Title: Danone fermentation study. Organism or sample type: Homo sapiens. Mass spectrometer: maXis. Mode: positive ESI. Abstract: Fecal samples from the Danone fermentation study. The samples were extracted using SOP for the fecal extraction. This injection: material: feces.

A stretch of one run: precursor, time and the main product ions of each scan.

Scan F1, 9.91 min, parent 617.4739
VERY STRONG: 333.2022 617.4742
STRONG: 615.4926 334.2090 615.5721
MEDIUM: 303.1883 614.4775 574.3666 333.1446 157.1040 305.1715 395.3777 614.3903 615.3013

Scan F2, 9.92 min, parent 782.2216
VERY STRONG: 782.2141
STRONG: 99.0802 737.4943 525.3452 438.2885 779.5126 255.2336 409.2636 780.5744 679.4639 175.1306 101.0954 273.1859 780.6580

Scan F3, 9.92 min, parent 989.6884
VERY STRONG: 989.6882
STRONG: 987.7140
MEDIUM: 987.2130 986.6942
WEAK: 737.5159 986.2074 505.3434 175.1287 795.5305 117.0921 961.1663 985.6818 959.6547 985.2271

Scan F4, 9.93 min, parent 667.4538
VERY STRONG: 667.4553
MEDIUM: 117.0897 186.1218 244.1677 499.3776 175.1314 665.8103 267.1774 215.1458 665.4789
WEAK: 665.5620 286.8561 621.4220 383.2251

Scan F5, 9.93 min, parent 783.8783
VERY STRONG: 783.8759
STRONG: 782.2225
MEDIUM: 781.8878 781.5933 496.3371 117.0895 255.2288 389.2507 679.4640
WEAK: 621.4224 371.2396 781.2023 438.2869 175.1321

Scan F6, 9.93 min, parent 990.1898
VERY STRONG: 990.1909
STRONG: 988.6775
MEDIUM: 987.7133 987.2071 988.2192 87.0437
WEAK: 679.4534 621.4293 911.6230 175.1326 503.3132 902.6348 986.7106 677.4490

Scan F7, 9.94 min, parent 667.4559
VERY STRONG: 667.4570
MEDIUM: 175.1343 665.7983 305.8759 267.1761 186.1228 247.8326 665.5544 81.0309 117.0902
WEAK: 387.2451 496.3291 273.1823 344.9028

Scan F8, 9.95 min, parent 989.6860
VERY STRONG: 989.6863
STRONG: 987.7131 987.2247
WEAK: 679.4638 621.4166 986.7109 986.1997 175.1319 563.3812 99.0789 447.2864 835.5811 117.0822 988.1194

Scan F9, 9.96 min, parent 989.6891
VERY STRONG: 989.6848
STRONG: 987.7154
MEDIUM: 987.2238 986.7158
WEAK: 737.4958 986.1910 621.4172 117.0890 853.5793 679.4633 911.6232 967.1710 175.1322 157.0998

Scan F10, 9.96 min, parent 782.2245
VERY STRONG: 782.2276 389.2506 779.5101
STRONG: 255.2338 87.0436 447.2924 780.6608 505.3325 780.5748 313.1990 273.1934 779.5908 563.3721 175.1359

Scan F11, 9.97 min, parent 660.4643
VERY STRONG: 117.0906 657.7802 244.1672 247.8248 267.1761 657.4443 658.1140
STRONG: 438.2883 389.2495 175.1351 99.0807 447.2946 186.1245 81.0306

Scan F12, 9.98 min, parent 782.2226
VERY STRONG: 782.2259
STRONG: 737.5074 780.6649 780.5690 255.2329 779.5335 447.2960 621.4169 467.3127 563.3715 780.4979 496.3274 612.4221 679.4654

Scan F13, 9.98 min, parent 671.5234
VERY STRONG: 667.7896 668.1240 668.4628
STRONG: 671.5258 387.2486 668.7935
MEDIUM: 667.4547 669.4355 669.1268 669.9320

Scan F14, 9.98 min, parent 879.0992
VERY STRONG: 879.0995
STRONG: 876.6204 876.1181 877.1157
MEDIUM: 855.5981 157.1209 117.0901 875.6771 217.1069 876.6853 876.9992 795.5544 151.1138 621.4136

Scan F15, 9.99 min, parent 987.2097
VERY STRONG: 987.2113
STRONG: 117.0888 795.5486 679.4633
MEDIUM: 737.5035 965.6428 796.5483 853.5822 621.4310 175.1328 99.0809 563.3782 911.6218 313.1921

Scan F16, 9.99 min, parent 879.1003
VERY STRONG: 879.0970
STRONG: 876.1168 876.6324
MEDIUM: 855.5938 856.1046 875.6531 599.4293 877.1115 857.1028 875.0704 561.4114 311.1779
WEAK: 233.1673 313.2061

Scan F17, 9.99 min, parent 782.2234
VERY STRONG: 782.2233
STRONG: 447.2920 679.4561 496.3290 117.0911 438.2878 175.1319 779.5884 780.5681 779.5140 505.3292 467.3050 563.3788 778.5856

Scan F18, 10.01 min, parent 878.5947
VERY STRONG: 878.5962
STRONG: 876.1205 876.6184
MEDIUM: 855.5993 595.3937 157.1212 874.6287 874.5934 597.4127 856.1109 875.6409 87.0422 337.1119 875.1285

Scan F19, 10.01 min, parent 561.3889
VERY STRONG: 559.3826 559.5187 195.0376
STRONG: 561.3835 559.4601 282.2761
MEDIUM: 249.1469 515.3090 226.9400 200.8794 281.2999 558.4510 238.9267 559.3083

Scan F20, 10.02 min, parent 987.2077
VERY STRONG: 987.2039
STRONG: 737.5056 679.4547 965.6622 87.0448 795.5431 853.5796 984.7238 966.1617 389.2506 621.4277 983.7175 175.1353 99.0802

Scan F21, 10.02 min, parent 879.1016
VERY STRONG: 879.0993
STRONG: 876.6190 876.1359
MEDIUM: 877.1157 855.6016 856.5977 874.6196 875.6681 875.2583 157.1196 330.2126 807.6163 99.0818 856.0994

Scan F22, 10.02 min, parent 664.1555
VERY STRONG: 117.0908 621.4138 247.8302 186.1248 389.2570 325.2205 267.1774 447.2896 305.8726 81.0308 380.2452
STRONG: 306.2040 496.3293 467.8112

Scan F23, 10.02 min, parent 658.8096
VERY STRONG: 409.2701 117.0889 496.3353 267.1754 467.3054 99.0802 447.2920 655.5393 233.1757 505.3385 247.8283 302.2082
STRONG: 553.3615 186.1248

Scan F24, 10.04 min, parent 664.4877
VERY STRONG: 267.1784 117.0910 389.2508 621.4154 447.2908 505.3354 233.1732 409.2671 563.3747 99.0805 325.2193 661.4966 438.2911
STRONG: 175.1308

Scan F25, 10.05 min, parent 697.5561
VERY STRONG: 697.5572
STRONG: 695.5309
MEDIUM: 680.6198 411.2509 695.9720 675.9580 695.5845 81.0333 411.3014 694.9670 185.1372 386.2450 403.2556 694.5319

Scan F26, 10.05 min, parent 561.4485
VERY STRONG: 559.5179 559.3847 561.4483
STRONG: 282.2792 249.1421
MEDIUM: 337.1097 559.8779 310.3103 415.2254 559.2213 558.4595 90.9759 311.3119 117.0921

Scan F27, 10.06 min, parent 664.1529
VERY STRONG: 117.0899 621.4184 447.2946 247.8298 267.1767 389.2487 438.2889 305.8688 81.0312
STRONG: 563.3831 244.1648 175.1323 409.7742 505.3324

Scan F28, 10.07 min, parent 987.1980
VERY STRONG: 987.2050
STRONG: 966.1627
MEDIUM: 679.4607 621.4171 795.5435 87.0437 737.5052 984.2141 984.7295 447.2910 965.6604 983.7037 563.3733 966.6651

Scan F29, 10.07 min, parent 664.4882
VERY STRONG: 447.2929 117.0921 247.8287 563.3771 175.1312 267.1791 621.4187 305.8688 244.1671 389.2500 215.1464 186.1253 505.3379 438.2916

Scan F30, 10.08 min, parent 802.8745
VERY STRONG: 802.8707
STRONG: 800.5589 801.2307 800.8921 799.6022 783.8750
MEDIUM: 115.0735 784.2151 87.0453 527.3524 117.0917 800.4882 258.1624 800.7797

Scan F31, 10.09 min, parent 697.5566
VERY STRONG: 697.5577
MEDIUM: 695.5384 694.5067 695.5853
WEAK: 337.1104 413.2625 385.2287 387.2512 99.0782 441.3223 413.3081 667.1127 695.2216 695.9889

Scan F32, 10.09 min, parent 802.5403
VERY STRONG: 802.5429
STRONG: 800.8855 87.0424 800.5427 783.5363 799.6030 800.6323 799.5395 799.2405
MEDIUM: 287.1955 200.1234 799.6619 800.0407 795.5538

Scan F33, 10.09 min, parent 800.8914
VERY STRONG: 800.8875
STRONG: 87.0444 798.5929 797.5390 799.2407 797.6012 797.6355 787.1942 99.0832 334.8858 798.9063 81.0313 591.3655 563.4017

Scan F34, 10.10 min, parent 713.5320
VERY STRONG: 713.5324 401.2282
STRONG: 402.2319 711.1515 710.8164 711.5571 711.5291
MEDIUM: 711.8116 710.5994 711.4407 651.4781 293.1380 667.4604 709.6016

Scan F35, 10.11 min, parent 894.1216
VERY STRONG: 894.1210
STRONG: 891.1327 891.6377 891.6859
MEDIUM: 841.5764 892.1376 841.9172 842.2480 612.3900 815.5545 417.2451 883.5825 365.1334 321.1710

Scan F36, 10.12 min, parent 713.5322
VERY STRONG: 401.2294 713.5327
STRONG: 711.4858 711.1422 402.2390 711.5571
MEDIUM: 710.8399 710.5970 399.2122 455.3074 710.4774 710.1320 653.5495 680.6182

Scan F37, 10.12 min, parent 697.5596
VERY STRONG: 697.5599
MEDIUM: 695.5212 695.4722 695.6208 695.9794 387.2572 413.3123
WEAK: 648.0790 397.8913 691.4524 631.5313 258.1657 626.3076 399.2419

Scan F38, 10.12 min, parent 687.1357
VERY STRONG: 687.1346 685.4351
STRONG: 685.4995 667.7892
MEDIUM: 667.4569 117.0923 186.1253 683.4516 683.5147 286.8684 684.5377 402.2278 445.2772 684.4724

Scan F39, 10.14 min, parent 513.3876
VERY STRONG: 513.3889
STRONG: 142.9409 147.0356
MEDIUM: 157.1020 219.0997 102.0736 469.9762 510.4218 133.0832 233.0932 115.9656 160.9462 343.1820 243.7929

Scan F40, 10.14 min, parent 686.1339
VERY STRONG: 686.1284
STRONG: 683.5392 684.4626 403.2475 228.1449 233.1800 185.1228 667.8063 215.1455 267.1261 81.0303 683.4927 360.2601 683.9397

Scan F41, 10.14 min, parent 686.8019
VERY STRONG: 686.8016
MEDIUM: 685.1436 215.1436 679.4630 117.0887 683.5413 305.8727 667.4448 683.4319 684.4661 403.2552 233.1730 157.1225 684.5268

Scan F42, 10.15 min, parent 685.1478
VERY STRONG: 683.5287 175.1323 403.2452 683.4400 681.5563 117.0941 87.0433 233.1696 267.1734 621.4222 467.3109 273.1969 422.2923
STRONG: 409.7657

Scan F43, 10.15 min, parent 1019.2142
VERY STRONG: 1019.2108 1017.6960
STRONG: 1016.7330 1016.2294
MEDIUM: 1017.5925 1015.7010 1015.1943 853.5852 994.7164 1017.2495 854.5964 1017.0450 953.2733 989.1780

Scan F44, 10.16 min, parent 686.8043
VERY STRONG: 686.8018
STRONG: 684.4722
MEDIUM: 403.2474 186.1256 117.0882 99.0796 247.8338 389.2509 505.3278 285.8514 273.1882 667.4520 683.5465 305.8770

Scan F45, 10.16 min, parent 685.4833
VERY STRONG: 683.5060 401.2563 186.1250 81.0317 215.1446 679.4631 302.7127 682.8116 403.2458 467.3099 186.1103 247.8283 345.2347 397.2742

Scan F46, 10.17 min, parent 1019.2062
VERY STRONG: 1019.2069 1017.6920
STRONG: 1016.7281
MEDIUM: 1017.2318 1016.2169 1015.6899 1015.2114 1016.1790 1015.7448 186.1255 737.5105 990.7104 931.6423
WEAK: 1017.0768

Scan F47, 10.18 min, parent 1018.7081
VERY STRONG: 1018.7034
STRONG: 1016.2201 1016.7347
MEDIUM: 1015.7274 87.0445 1015.2490 990.1948 994.6808 911.6276 1015.2070 1014.7560
WEAK: 117.0897 621.4237 563.3782

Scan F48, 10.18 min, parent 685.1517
VERY STRONG: 682.5554 683.4643 117.0929 99.0819 363.9158 115.0719 267.1811 621.4193 683.5272 447.2894 403.2375 505.3296 387.2368 186.1243

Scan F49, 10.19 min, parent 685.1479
VERY STRONG: 117.0905 685.1454 215.1441 681.5510 683.5201 186.1251 81.0306 244.1670 305.8711 273.1852 679.4642 101.0703 403.2427 682.5427

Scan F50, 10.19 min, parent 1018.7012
VERY STRONG: 1018.7049
MEDIUM: 1016.7416 1016.2150 1015.7174 1015.1974 679.4598
WEAK: 87.0429 200.1211 995.1708 622.4308 1015.0121 1016.0977 969.6755 313.1996

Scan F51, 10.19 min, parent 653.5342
VERY STRONG: 337.1032
STRONG: 653.5302 338.1074
MEDIUM: 337.0625 651.9556
WEAK: 586.5175 651.5208

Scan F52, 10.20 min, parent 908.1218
VERY STRONG: 908.1174
STRONG: 906.1552 905.6466 905.1376
MEDIUM: 904.1080 885.0994 903.6210 99.0782 884.6169 904.6168 87.0426 863.5732 906.6147 905.3790

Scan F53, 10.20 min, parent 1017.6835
VERY STRONG: 1017.6899
STRONG: 1015.2128 1015.7117
MEDIUM: 87.0440 1013.7299 994.7020 117.0897 621.4168 1014.7729 995.6907 995.1873 175.1317
WEAK: 1014.7084 679.4643

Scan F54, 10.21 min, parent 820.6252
VERY STRONG: 820.6310
STRONG: 653.5098
MEDIUM: 816.5698 749.5349 750.5791 667.8116 817.5552 818.2676 309.2823 679.4754 817.6279 802.5582 447.2876 369.1976

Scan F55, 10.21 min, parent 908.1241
VERY STRONG: 908.1199
STRONG: 905.6473 906.1533 905.6155
MEDIUM: 905.7130 904.6266 885.1163 903.6454 884.6204 885.6109 585.3960 905.1431 511.4090 904.1499

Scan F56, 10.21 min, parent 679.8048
VERY STRONG: 365.1353
STRONG: 337.1045 677.4094 366.1402
MEDIUM: 677.4559 677.7897 677.1174 338.1075 676.7904 81.0308 87.0437 117.0915
WEAK: 175.1326 611.4131

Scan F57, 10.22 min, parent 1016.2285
VERY STRONG: 1016.2197
STRONG: 87.0441 1013.7507
MEDIUM: 1014.2554 1012.7241 157.1215 995.1821 159.1432 621.4268 1011.6988 203.1260 1013.6455 957.6561 457.2745

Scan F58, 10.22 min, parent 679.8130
VERY STRONG: 365.1365
STRONG: 337.1042 366.1384 677.4080
MEDIUM: 677.4531 676.7856 117.0893 338.1117 677.1186 367.1422 99.0795 447.2938 233.1773 409.2635

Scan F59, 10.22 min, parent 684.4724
VERY STRONG: 117.0909 679.4590 621.4180 366.1411
STRONG: 447.2989 175.1320 389.2457 681.5703 302.2091 305.8754 684.4708 87.0447 215.1479 367.1406

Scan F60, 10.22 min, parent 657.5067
VERY STRONG: 657.5050 317.1716
STRONG: 654.5396 655.5284
MEDIUM: 371.2489 318.1754 247.8306 372.2583 347.2274 653.5179 401.2672 438.2767 291.2281 344.9178
